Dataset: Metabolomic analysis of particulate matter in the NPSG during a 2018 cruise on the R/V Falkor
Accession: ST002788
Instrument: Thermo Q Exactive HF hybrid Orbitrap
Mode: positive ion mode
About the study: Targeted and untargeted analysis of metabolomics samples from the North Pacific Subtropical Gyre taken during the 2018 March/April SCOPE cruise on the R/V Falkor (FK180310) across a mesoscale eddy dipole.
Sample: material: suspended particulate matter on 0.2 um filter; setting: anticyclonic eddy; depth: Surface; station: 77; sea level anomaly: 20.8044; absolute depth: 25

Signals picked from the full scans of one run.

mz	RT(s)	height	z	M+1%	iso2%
261.997	814	6.2e4	-	-	-
121.065	814	5.6e4	-	-	-
163.968	814	4.6e4	-	-	-
223.023	815	4.4e4	-	-	-
85.065	815	4.2e4	-	-	-
363.960	816	1.9e5	-	-	-
228.196	816	1.2e5	-	-	-
251.128	816	5.3e4	-	-	-
385.935	817	1.2e5	-	-	-
301.165	817	7.5e4	-	-	-
184.181	817	6.9e4	-	-	-
274.274	817	4.9e4	-	-	-
179.143	817	4.8e4	-	-	-
241.155	817	4.8e4	-	-	-
283.917	817	4.6e4	-	-	-
185.154	817	4.3e4	-	-	-
194.085	818	1.3e5	-	-	-
299.981	818	9.7e4	-	-	-
340.944	818	9.4e4	-	-	-
75.100	818	6.1e4	-	-	-
228.123	818	5.7e4	-	-	-
95.049	819	8.6e4	-	-	-
199.133	819	5.2e4	-	-	-
184.105	819	4.2e4	-	-	-
260.988	820	1.1e5	-	-	-
223.133	820	8.3e4	-	-	-
266.223	820	6.4e4	-	-	-
239.164	820	5.2e4	-	-	-
114.111	820	5.1e4	-	-	-
225.149	820	5.0e4	-	-	-
141.139	820	4.6e4	-	-	-
349.969	821	6.9e4	-	-	-
327.993	821	6.5e4	-	-	-
320.170	821	5.9e4	-	-	-
165.128	821	5.2e4	-	-	-
158.154	822	6.5e4	-	-	-
269.175	822	5.7e4	-	-	-
273.133	823	5.6e4	-	-	-
205.994	823	4.4e4	-	-	-
277.199	823	4.1e4	-	-	-
148.060	823	4.0e4	-	-	-
350.964	824	8.3e4	-	-	-
91.030	824	5.6e4	-	-	-
209.154	824	5.0e4	-	-	-
84.045	824	4.2e4	-	-	-
207.102	824	4.1e4	-	-	-
205.998	824	4.0e4	-	-	-
281.920	824	2.1e5	-	-	-
191.107	824	4.9e4	-	-	-
287.149	824	4.4e4	-	-	-
169.134	825	5.8e4	-	-	-
308.170	826	9.5e4	-	-	-
184.105	826	3.9e4	-	-	-
284.004	827	3.3e5	1	28	35
225.980	827	9.6e4	-	-	-
304.978	828	8.8e4	-	-	-
153.127	828	5.7e4	-	-	-
325.201	828	4.5e4	-	-	-
113.096	828	4.2e4	-	-	-
315.180	828	4.1e4	-	-	-
83.050	830	4.8e4	-	-	-
85.065	830	4.8e4	-	-	-
390.249	833	4.1e4	-	-	-
87.056	833	3.9e4	-	-	-
348.967	834	2.2e5	-	-	-
215.164	834	1.0e5	-	-	-
143.004	834	9.8e4	-	-	-
244.975	834	8.1e4	-	-	-
264.144	834	8.0e4	-	-	-
442.884	834	7.2e4	-	-	-
258.134	834	6.5e4	-	-	-
346.222	834	6.5e4	-	-	-
473.958	834	6.4e4	-	-	-
149.133	834	5.2e4	-	-	-
374.217	834	4.9e4	-	-	-
313.165	834	4.5e4	-	-	-
242.977	834	2.7e5	-	-	-
232.154	834	8.5e4	-	-	-
95.050	834	8.3e4	-	-	-
243.978	834	8.2e4	-	-	-
165.064	834	6.0e4	-	-	-
286.967	834	5.9e4	-	-	-
179.143	834	5.6e4	-	-	-
225.207	834	5.2e4	-	-	-
352.197	834	4.8e4	-	-	-
96.045	834	4.4e4	-	-	-
246.134	834	4.1e4	-	-	-
182.165	834	3.9e4	-	-	-
390.212	834	3.8e4	-	-	-
149.023	835	2.2e5	-	-	-
170.089	835	8.6e4	-	-	-
183.033	835	4.7e4	-	-	-
304.212	835	4.4e4	-	-	-
292.139	835	4.3e4	-	-	-
105.954	835	4.1e4	-	-	-
173.117	835	4.1e4	-	-	-
167.143	835	4.0e4	-	-	-
242.139	835	3.9e4	-	-	-
269.035	836	3.0e5	-	-	-
276.196	836	2.4e5	1	19	-
